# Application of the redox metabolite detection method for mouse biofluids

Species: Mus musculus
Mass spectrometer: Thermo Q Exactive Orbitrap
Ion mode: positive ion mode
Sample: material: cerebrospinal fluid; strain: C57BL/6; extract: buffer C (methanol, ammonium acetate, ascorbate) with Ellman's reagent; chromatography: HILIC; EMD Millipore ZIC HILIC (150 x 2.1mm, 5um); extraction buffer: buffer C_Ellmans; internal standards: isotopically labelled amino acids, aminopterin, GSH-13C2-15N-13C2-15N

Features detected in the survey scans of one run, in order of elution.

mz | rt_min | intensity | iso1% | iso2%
184.133 | 15.24 | 1.8e4 | - | -
260.912 | 15.27 | 3.0e4 | - | -
159.157 | 15.29 | 1.8e4 | - | -
112.039 | 15.32 | 2.8e4 | - | -
300.201 | 15.32 | 2.4e4 | - | -
189.134 | 15.34 | 3.9e4 | - | -
124.112 | 15.34 | 3.6e4 | - | -
238.180 | 15.34 | 3.3e4 | - | -
476.321 | 15.34 | 3.2e4 | - | -
274.910 | 15.34 | 2.9e4 | - | -
118.123 | 15.34 | 2.6e4 | - | -
140.107 | 15.34 | 2.3e4 | - | -
167.081 | 15.34 | 2.0e4 | - | -
141.066 | 15.34 | 1.9e4 | - | -
422.337 | 15.37 | 1.8e4 | - | -
195.138 | 15.39 | 2.6e4 | - | -
191.128 | 15.39 | 1.8e4 | - | -
242.914 | 15.42 | 2.7e4 | - | -
294.206 | 15.42 | 2.0e4 | - | -
136.112 | 15.42 | 1.9e4 | - | -
157.086 | 15.44 | 2.4e4 | - | -
98.096 | 15.44 | 2.3e4 | - | -
174.112 | 15.44 | 1.9e4 | - | -
118.050 | 15.47 | 2.5e4 | - | -
759.220 | 15.47 | 2.0e4 | - | -
314.146 | 15.49 | 2.4e4 | - | -
137.096 | 15.49 | 1.8e4 | - | -
166.064 | 15.54 | 2.9e4 | - | -
200.128 | 15.54 | 1.9e4 | - | -
166.086 | 15.54 | 1.8e4 | - | -
156.102 | 15.57 | 2.5e4 | - | -
88.112 | 15.57 | 2.0e4 | - | -
556.441 | 15.57 | 1.9e4 | - | -
154.123 | 15.57 | 1.8e4 | - | -
236.897 | 15.59 | 2.9e4 | - | -
332.999 | 15.59 | 2.5e4 | - | -
336.310 | 15.59 | 2.2e4 | - | -
231.159 | 15.62 | 1.8e4 | - | -
358.979 | 15.64 | 2.3e4 | - | -
300.201 | 15.64 | 2.2e4 | - | -
168.123 | 15.67 | 3.1e4 | - | -
232.042 | 15.67 | 2.8e4 | - | -
155.982 | 15.67 | 2.7e4 | - | -
240.096 | 15.67 | 2.6e4 | - | -
378.874 | 15.67 | 2.5e4 | - | -
252.123 | 15.67 | 2.5e4 | - | -
182.024 | 15.67 | 2.2e4 | - | -
288.253 | 15.67 | 2.0e4 | - | -
173.201 | 15.67 | 2.0e4 | - | -
297.058 | 15.67 | 1.9e4 | - | -
142.086 | 15.69 | 2.8e4 | - | -
89.107 | 15.69 | 2.3e4 | - | -
125.038 | 15.72 | 4.0e4 | - | -
535.264 | 15.72 | 3.7e4 | - | -
154.086 | 15.72 | 3.3e4 | - | -
103.131 | 15.72 | 2.5e4 | - | -
380.336 | 15.72 | 2.3e4 | - | -
171.959 | 15.72 | 2.2e4 | - | -
139.087 | 15.72 | 2.2e4 | - | -
309.227 | 15.72 | 2.1e4 | - | -
154.134 | 15.72 | 2.1e4 | - | -
472.339 | 15.72 | 2.1e4 | - | -
121.076 | 15.72 | 2.1e4 | - | -
179.990 | 15.72 | 2.1e4 | - | -
223.096 | 15.72 | 2.1e4 | - | -
121.101 | 15.72 | 2.0e4 | - | -
156.077 | 15.72 | 2.0e4 | - | -
337.940 | 15.72 | 1.8e4 | - | -
214.032 | 15.74 | 5.4e4 | - | -
183.168 | 15.74 | 3.4e4 | - | -
277.179 | 15.74 | 2.8e4 | - | -
168.138 | 15.74 | 2.8e4 | - | -
308.885 | 15.74 | 2.6e4 | - | -
312.228 | 15.74 | 2.6e4 | - | -
126.066 | 15.74 | 2.5e4 | - | -
100.039 | 15.74 | 2.5e4 | - | -
140.959 | 15.74 | 2.4e4 | - | -
394.352 | 15.74 | 2.2e4 | - | -
278.247 | 15.74 | 2.1e4 | - | -
154.050 | 15.74 | 2.1e4 | - | -
116.071 | 15.74 | 2.0e4 | - | -
273.253 | 15.74 | 2.0e4 | - | -
284.149 | 15.74 | 1.8e4 | - | -
375.902 | 15.74 | 1.8e4 | - | -
162.929 | 15.77 | 8.1e4 | - | -
374.062 | 15.77 | 4.0e4 | - | -
512.415 | 15.77 | 2.7e4 | - | -
218.895 | 15.77 | 2.4e4 | - | -
74.079 | 15.77 | 2.3e4 | - | -
327.252 | 15.77 | 2.3e4 | - | -
143.081 | 15.77 | 2.3e4 | - | -
364.136 | 15.77 | 2.2e4 | - | -
254.175 | 15.77 | 2.1e4 | - | -
96.957 | 15.79 | 5.7e4 | - | -
449.366 | 15.79 | 3.1e4 | - | -
170.117 | 15.79 | 3.0e4 | - | -
464.143 | 15.79 | 2.7e4 | - | -
438.840 | 15.79 | 2.1e4 | - | -
190.050 | 15.79 | 1.9e4 | - | -
166.123 | 15.79 | 1.8e4 | - | -
244.933 | 15.82 | 3.0e4 | - | -
169.086 | 15.82 | 2.8e4 | - | -
237.169 | 15.82 | 2.6e4 | - | -
251.070 | 15.82 | 2.2e4 | - | -
126.091 | 15.82 | 1.9e4 | - | -
87.044 | 15.82 | 1.9e4 | - | -
452.880 | 15.84 | 2.5e4 | - | -
180.102 | 15.84 | 2.4e4 | - | -
614.482 | 15.84 | 2.2e4 | - | -
165.139 | 15.84 | 1.8e4 | - | -
480.233 | 15.87 | 2.4e4 | - | -
193.159 | 15.87 | 2.3e4 | - | -
151.075 | 15.87 | 2.3e4 | - | -
140.107 | 15.87 | 2.0e4 | - | -
166.144 | 15.89 | 2.4e4 | - | -
239.128 | 15.89 | 2.1e4 | - | -
195.138 | 15.89 | 1.8e4 | - | -
186.185 | 15.92 | 2.7e4 | - | -
147.076 | 15.92 | 2.2e4 | - | -
139.018 | 15.94 | 9.5e4 | - | -
280.104 | 15.94 | 2.9e4 | - | -
115.075 | 15.94 | 2.7e4 | - | -
196.133 | 15.94 | 2.2e4 | - | -
424.363 | 15.97 | 3.1e4 | - | -
154.948 | 15.97 | 1.9e4 | - | -
120.089 | 15.97 | 1.9e4 | - | -
137.096 | 15.97 | 1.8e4 | - | -
183.138 | 15.99 | 2.4e4 | - | -
262.143 | 15.99 | 2.1e4 | - | -
326.280 | 15.99 | 1.9e4 | - | -
101.071 | 16.02 | 2.6e4 | - | -
305.268 | 16.02 | 1.8e4 | - | -
552.291 | 16.04 | 2.1e4 | - | -
236.113 | 16.07 | 3.3e4 | - | -
212.164 | 16.07 | 2.7e4 | - | -
137.025 | 16.07 | 1.8e4 | - | -
372.065 | 16.12 | 5.0e4 | - | -
460.269 | 16.12 | 3.4e4 | - | -
112.095 | 16.12 | 3.0e4 | - | -
156.077 | 16.12 | 2.5e4 | - | -
126.128 | 16.12 | 2.1e4 | - | -
400.305 | 16.12 | 2.1e4 | - | -
142.134 | 16.12 | 2.0e4 | - | -
251.070 | 16.12 | 1.9e4 | - | -
556.440 | 16.12 | 1.9e4 | - | -
580.322 | 16.15 | 5.3e4 | - | -
421.000 | 16.15 | 3.5e4 | - | -
164.128 | 16.15 | 2.7e4 | - | -
273.253 | 16.15 | 2.3e4 | - | -
127.050 | 16.15 | 2.2e4 | - | -
217.107 | 16.15 | 1.9e4 | - | -
239.102 | 16.15 | 1.8e4 | - | -
144.138 | 16.17 | 9.3e4 | - | -
230.139 | 16.17 | 2.9e4 | - | -
378.874 | 16.17 | 2.8e4 | - | -
150.121 | 16.17 | 2.0e4 | - | -
278.247 | 16.17 | 1.9e4 | - | -
170.129 | 16.17 | 1.9e4 | - | -
128.143 | 16.17 | 1.8e4 | - | -
169.086 | 16.20 | 2.9e4 | - | -
280.162 | 16.20 | 2.3e4 | - | -
157.097 | 16.20 | 2.2e4 | - | -
155.982 | 16.20 | 2.1e4 | - | -
550.217 | 16.20 | 1.8e4 | - | -
759.220 | 16.20 | 1.8e4 | - | -
98.984 | 16.22 | 3.8e4 | - | -
166.097 | 16.22 | 2.7e4 | - | -
239.128 | 16.22 | 2.3e4 | - | -
417.237 | 16.22 | 2.1e4 | - | -
177.039 | 16.22 | 1.8e4 | - | -
140.118 | 16.25 | 3.5e4 | - | -
317.149 | 16.27 | 3.3e4 | - | -
362.209 | 16.30 | 2.4e4 | - | -
254.175 | 16.30 | 2.0e4 | - | -
614.481 | 16.30 | 1.9e4 | - | -
457.157 | 16.32 | 3.4e4 | - | -
181.122 | 16.32 | 2.8e4 | - | -
394.352 | 16.32 | 2.7e4 | - | -
169.170 | 16.32 | 2.5e4 | - | -
380.336 | 16.32 | 2.0e4 | - | -
290.268 | 16.32 | 1.8e4 | - | -
187.133 | 16.32 | 1.8e4 | - | -
612.181 | 16.35 | 2.5e4 | - | -
174.112 | 16.35 | 2.3e4 | - | -
200.128 | 16.35 | 2.2e4 | - | -
96.044 | 16.35 | 2.0e4 | - | -
164.107 | 16.35 | 2.0e4 | - | -
200.201 | 16.35 | 1.9e4 | - | -
118.123 | 16.37 | 2.4e4 | - | -
422.864 | 16.37 | 2.3e4 | - | -
139.087 | 16.37 | 2.0e4 | - | -
126.091 | 16.40 | 1.9e4 | - | -
213.185 | 16.40 | 1.9e4 | - | -
154.050 | 16.42 | 2.0e4 | - | -
308.279 | 16.42 | 1.9e4 | - | -
180.102 | 16.45 | 2.4e4 | - | -
91.054 | 16.45 | 2.0e4 | - | -
159.157 | 16.45 | 1.9e4 | - | -
139.018 | 16.47 | 8.8e4 | - | -
242.914 | 16.47 | 2.7e4 | - | -
